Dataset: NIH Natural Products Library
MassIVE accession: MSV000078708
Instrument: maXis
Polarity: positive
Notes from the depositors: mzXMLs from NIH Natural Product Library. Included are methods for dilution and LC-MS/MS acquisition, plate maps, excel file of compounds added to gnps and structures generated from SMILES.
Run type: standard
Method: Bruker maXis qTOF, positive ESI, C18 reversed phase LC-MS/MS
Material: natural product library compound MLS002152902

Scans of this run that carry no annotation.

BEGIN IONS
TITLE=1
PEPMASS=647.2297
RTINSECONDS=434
122.014 441
126.990 367
152.998 382
191.199 448
294.932 330
330.844 338
335.217 999
409.286 338
464.196 375
537.396 646
END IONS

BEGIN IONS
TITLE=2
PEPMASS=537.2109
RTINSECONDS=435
261.228 723
313.097 775
359.653 697
369.208 986
370.201 999
415.353 657
430.302 644
457.335 657
531.007 775
531.997 828
END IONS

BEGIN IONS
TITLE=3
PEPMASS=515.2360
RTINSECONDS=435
105.002 62
114.990 70
115.021 86
133.032 188
135.010 67
143.016 999
144.020 90
145.016 67
439.725 63
482.297 63
END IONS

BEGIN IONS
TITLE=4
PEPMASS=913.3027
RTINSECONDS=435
135.007 86
197.970 92
210.096 90
358.318 92
399.209 999
400.216 292
401.211 120
533.067 90
538.391 114
720.444 96
END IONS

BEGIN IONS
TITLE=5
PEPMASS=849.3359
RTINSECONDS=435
143.015 225
158.962 208
286.351 314
329.210 292
337.111 310
386.759 274
500.327 217
537.393 999
538.386 340
807.990 234
END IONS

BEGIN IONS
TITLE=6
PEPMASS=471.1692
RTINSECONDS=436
160.083 999
239.056 701
252.874 666
277.065 824
285.026 701
286.025 737
286.149 982
286.803 614
311.314 631
354.104 561
END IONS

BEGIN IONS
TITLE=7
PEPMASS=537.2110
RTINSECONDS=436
117.087 530
184.890 505
369.212 999
420.369 542
435.861 727
457.325 604
467.211 505
505.325 555
520.133 616
523.598 777
END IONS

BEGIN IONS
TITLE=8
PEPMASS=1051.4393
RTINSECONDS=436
537.394 999
538.396 372
539.394 103
END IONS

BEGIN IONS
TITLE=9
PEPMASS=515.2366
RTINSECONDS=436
105.000 303
115.021 388
121.103 115
133.034 281
143.016 999
143.065 139
144.020 198
184.889 144
475.989 117
492.257 281
END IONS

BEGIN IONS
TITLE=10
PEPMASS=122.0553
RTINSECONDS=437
106.066 999
107.073 664
END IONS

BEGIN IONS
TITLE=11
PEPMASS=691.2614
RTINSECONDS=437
184.892 780
226.966 999
300.157 575
309.266 602
378.301 684
397.197 629
537.399 575
631.445 643
640.444 670
689.430 807
END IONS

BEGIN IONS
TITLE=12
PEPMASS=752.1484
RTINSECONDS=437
538.430 225
694.363 238
695.352 280
709.378 884
710.387 684
711.382 999
712.379 617
712.459 340
749.502 570
750.503 293
END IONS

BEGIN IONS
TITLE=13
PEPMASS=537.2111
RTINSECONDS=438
141.141 565
172.028 500
172.825 433
268.972 480
369.109 528
369.214 999
432.948 641
451.162 433
505.271 424
532.947 443
END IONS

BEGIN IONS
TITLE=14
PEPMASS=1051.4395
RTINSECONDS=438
537.394 999
538.397 286
539.394 100
END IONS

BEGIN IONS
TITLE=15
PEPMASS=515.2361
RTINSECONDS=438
105.001 116
105.037 90
114.896 85
115.020 200
126.938 90
133.037 112
143.016 999
144.019 126
161.028 274
490.333 86
END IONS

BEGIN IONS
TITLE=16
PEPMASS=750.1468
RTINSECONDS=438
600.832 205
693.349 432
694.360 500
695.349 253
709.374 999
709.653 190
710.378 496
711.379 965
712.375 328
713.366 227
END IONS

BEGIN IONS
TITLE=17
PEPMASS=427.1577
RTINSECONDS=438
140.921 577
149.052 535
150.909 802
234.155 661
308.217 999
312.298 507
314.267 366
339.332 563
371.234 619
418.449 703
END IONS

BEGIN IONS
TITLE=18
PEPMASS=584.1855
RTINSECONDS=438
109.075 802
158.960 661
184.894 703
317.190 647
367.257 619
421.283 999
531.052 619
547.347 703
550.826 703
582.365 619
END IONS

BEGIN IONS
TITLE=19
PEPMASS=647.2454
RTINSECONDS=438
121.008 619
122.989 830
123.010 830
137.009 929
309.284 661
441.232 619
526.521 999
540.417 732
550.545 675
637.445 732
END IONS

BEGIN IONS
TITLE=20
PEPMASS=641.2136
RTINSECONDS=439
120.857 571
121.013 833
137.013 678
171.014 999
283.247 631
337.140 678
353.400 654
562.372 547
606.897 631
607.412 583
END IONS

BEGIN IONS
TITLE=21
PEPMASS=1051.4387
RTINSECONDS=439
537.394 999
538.397 328
539.396 103
END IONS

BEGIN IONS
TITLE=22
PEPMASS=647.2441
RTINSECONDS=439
121.011 479
153.004 999
177.074 459
216.918 448
310.306 459
373.281 459
538.403 479
538.932 448
598.599 622
629.445 438
END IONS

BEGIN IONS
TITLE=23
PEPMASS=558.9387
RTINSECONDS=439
129.990 731
225.942 660
431.285 713
471.851 999
484.406 678
497.268 874
525.817 856
543.136 803
545.523 660
556.501 767
END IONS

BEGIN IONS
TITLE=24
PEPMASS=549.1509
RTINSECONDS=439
115.964 999
133.090 656
262.812 749
300.353 656
434.291 874
439.236 656
481.362 593
486.822 640
515.843 656
547.350 812
END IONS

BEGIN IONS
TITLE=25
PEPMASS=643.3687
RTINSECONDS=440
121.014 714
153.004 646
171.011 362
237.916 379
293.143 387
301.123 370
392.309 362
572.331 405
640.415 801
641.433 999
END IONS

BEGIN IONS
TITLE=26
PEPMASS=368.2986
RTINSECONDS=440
197.108 897
214.857 999
217.062 102
283.030 754
300.209 530
324.338 550
325.332 550
359.230 693
366.688 367
END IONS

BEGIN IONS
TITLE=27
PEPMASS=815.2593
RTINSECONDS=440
160.953 315
184.891 446
197.220 303
301.146 285
301.182 309
305.167 291
537.387 999
538.399 648
745.427 315
790.461 268
END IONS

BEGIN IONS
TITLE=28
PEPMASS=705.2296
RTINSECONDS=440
158.965 617
226.951 603
301.006 603
381.854 617
452.258 794
513.369 720
537.384 999
582.360 632
679.761 632
703.503 735
END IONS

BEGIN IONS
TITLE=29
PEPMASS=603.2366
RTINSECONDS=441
158.970 177
228.137 253
274.148 398
292.149 223
466.153 197
517.380 184
528.839 194
537.396 999
538.401 230
542.342 286
END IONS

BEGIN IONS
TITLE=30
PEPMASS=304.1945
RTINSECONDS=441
134.945 823
172.088 705
176.048 960
182.972 725
192.958 940
212.239 999
214.236 470
218.075 901
273.130 764
274.157 588
END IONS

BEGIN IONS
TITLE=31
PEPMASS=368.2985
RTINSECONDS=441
206.011 832
220.914 270
246.937 458
277.294 416
288.082 999
297.790 416
325.106 541
325.318 312
328.654 291
365.710 520
END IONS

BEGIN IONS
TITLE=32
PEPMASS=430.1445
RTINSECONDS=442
191.025 787
258.971 487
299.165 525
311.289 474
318.166 999
346.215 462
371.149 487
427.336 886
427.392 462
428.332 474
END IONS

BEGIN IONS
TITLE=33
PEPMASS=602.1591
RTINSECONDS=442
137.064 326
163.058 359
201.125 469
213.121 320
228.136 536
275.152 331
292.148 414
348.217 447
537.392 999
542.344 596
END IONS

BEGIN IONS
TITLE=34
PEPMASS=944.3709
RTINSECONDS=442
318.159 114
430.292 999
431.184 70
431.298 351
432.291 106
435.277 72
537.394 831
538.395 301
539.397 83
540.411 119
END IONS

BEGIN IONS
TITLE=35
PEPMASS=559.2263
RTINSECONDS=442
224.100 272
227.146 312
246.108 266
261.710 266
269.197 299
301.210 999
302.219 513
384.129 318
405.293 344
543.711 331
END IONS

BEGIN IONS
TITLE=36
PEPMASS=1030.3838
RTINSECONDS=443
176.034 126
226.948 219
243.940 142
285.917 165
336.197 157
456.302 173
457.302 124
516.325 999
517.337 417
537.380 173
END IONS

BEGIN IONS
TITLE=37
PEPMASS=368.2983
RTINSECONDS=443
126.157 767
169.015 785
182.023 999
211.205 606
217.748 731
282.280 785
317.230 553
324.313 571
328.372 571
335.111 749
END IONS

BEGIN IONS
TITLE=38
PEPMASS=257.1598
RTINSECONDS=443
107.085 790
170.086 372
203.084 999
END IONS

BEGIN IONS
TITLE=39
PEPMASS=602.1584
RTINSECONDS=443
228.141 903
246.147 507
274.144 419
325.213 411
430.217 463
482.316 404
537.396 838
538.395 573
542.347 999
543.336 492
END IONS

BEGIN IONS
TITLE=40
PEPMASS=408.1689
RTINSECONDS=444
96.092 774
111.044 790
121.100 660
176.100 483
224.126 500
252.886 935
288.094 467
343.001 790
405.269 548
405.369 999
END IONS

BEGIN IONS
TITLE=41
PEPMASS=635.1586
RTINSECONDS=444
123.108 584
251.104 516
284.256 527
311.276 651
403.192 561
488.813 595
496.326 539
575.350 999
632.406 729
633.413 550
END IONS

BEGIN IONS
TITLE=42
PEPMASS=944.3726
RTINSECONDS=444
158.967 255
212.175 233
226.942 418
227.956 224
429.249 224
430.243 224
430.290 999
431.287 436
433.192 202
537.397 453
END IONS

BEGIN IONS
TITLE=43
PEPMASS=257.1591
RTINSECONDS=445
103.078 999
150.978 543
197.100 596
201.152 718
203.976 631
END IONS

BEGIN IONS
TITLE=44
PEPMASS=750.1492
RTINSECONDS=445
524.317 78
632.420 84
693.346 152
694.343 187
695.348 106
709.381 999
710.376 399
711.375 336
712.379 122
713.387 89
END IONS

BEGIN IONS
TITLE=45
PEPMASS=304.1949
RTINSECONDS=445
160.936 457
170.972 298
172.106 542
205.831 106
212.235 999
213.240 659
217.106 510
277.181 510
288.092 191
302.143 383
END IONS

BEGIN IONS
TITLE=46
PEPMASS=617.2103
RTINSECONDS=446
117.091 698
143.811 794
184.891 766
191.926 670
242.956 684
275.081 711
375.164 739
409.150 725
573.456 848
577.329 999
END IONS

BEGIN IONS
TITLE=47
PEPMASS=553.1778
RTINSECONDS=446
117.040 496
123.945 384
133.058 408
205.087 368
241.089 719
311.026 376
339.245 416
550.308 512
550.630 687
551.640 999
END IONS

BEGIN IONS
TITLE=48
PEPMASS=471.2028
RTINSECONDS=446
172.116 999
239.072 316
266.004 299
279.995 504
280.288 325
312.249 290
334.878 384
343.274 299
399.191 384
469.373 299
END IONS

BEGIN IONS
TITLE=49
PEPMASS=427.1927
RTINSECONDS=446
132.987 377
149.132 377
186.125 405
227.038 414
311.292 999
321.238 377
351.215 386
385.141 424
385.199 396
398.722 434
END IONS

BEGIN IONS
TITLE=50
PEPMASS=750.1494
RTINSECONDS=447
176.034 79
653.311 118
693.346 228
694.331 129
695.348 100
709.375 999
710.203 72
710.384 388
711.382 477
712.390 149
END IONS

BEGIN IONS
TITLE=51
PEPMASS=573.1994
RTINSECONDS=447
111.040 999
159.005 775
178.106 897
185.119 775
211.058 958
214.122 856
216.907 836
307.160 877
425.342 856
426.085 754
END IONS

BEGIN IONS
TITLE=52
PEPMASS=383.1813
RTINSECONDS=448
184.889 999
356.159 820
380.429 845
END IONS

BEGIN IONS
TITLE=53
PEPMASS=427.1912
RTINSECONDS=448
158.960 911
229.142 999
311.297 799
333.110 200
359.170 733
382.812 844
386.179 821
414.064 333
422.129 911
424.927 311
END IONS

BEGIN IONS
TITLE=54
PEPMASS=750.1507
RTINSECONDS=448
135.000 79
319.084 85
352.073 79
694.342 119
695.343 76
709.378 999
709.486 82
710.380 264
711.383 530
712.379 186
END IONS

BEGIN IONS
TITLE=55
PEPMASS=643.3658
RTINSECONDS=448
104.984 477
107.974 504
170.135 559
194.127 568
283.266 999
293.979 412
391.291 742
392.302 733
455.336 467
641.420 403
END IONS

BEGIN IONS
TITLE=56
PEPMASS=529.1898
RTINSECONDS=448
143.015 999
147.068 533
207.064 546
266.130 639
268.842 613
283.260 573
357.144 533
376.151 573
398.245 546
437.237 546
END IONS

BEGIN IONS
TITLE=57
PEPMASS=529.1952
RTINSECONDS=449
119.087 876
130.163 912
158.965 824
213.029 912
251.042 684
483.373 666
487.504 999
507.654 894
527.302 701
527.535 789
END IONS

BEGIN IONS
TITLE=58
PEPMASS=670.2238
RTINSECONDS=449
137.011 462
185.891 483
282.244 473
284.265 462
311.293 999
312.295 591
356.373 483
495.273 494
537.383 709
665.516 558
END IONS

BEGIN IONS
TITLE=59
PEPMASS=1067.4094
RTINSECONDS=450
185.200 339
193.047 388
226.950 471
242.934 388
369.197 438
381.007 371
537.389 999
553.374 908
571.333 380
805.151 371
END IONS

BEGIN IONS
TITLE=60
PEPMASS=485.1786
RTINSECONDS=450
130.079 725
207.133 999
217.092 862
262.848 666
355.330 745
429.972 685
443.338 588
469.278 705
482.258 607
482.354 588
END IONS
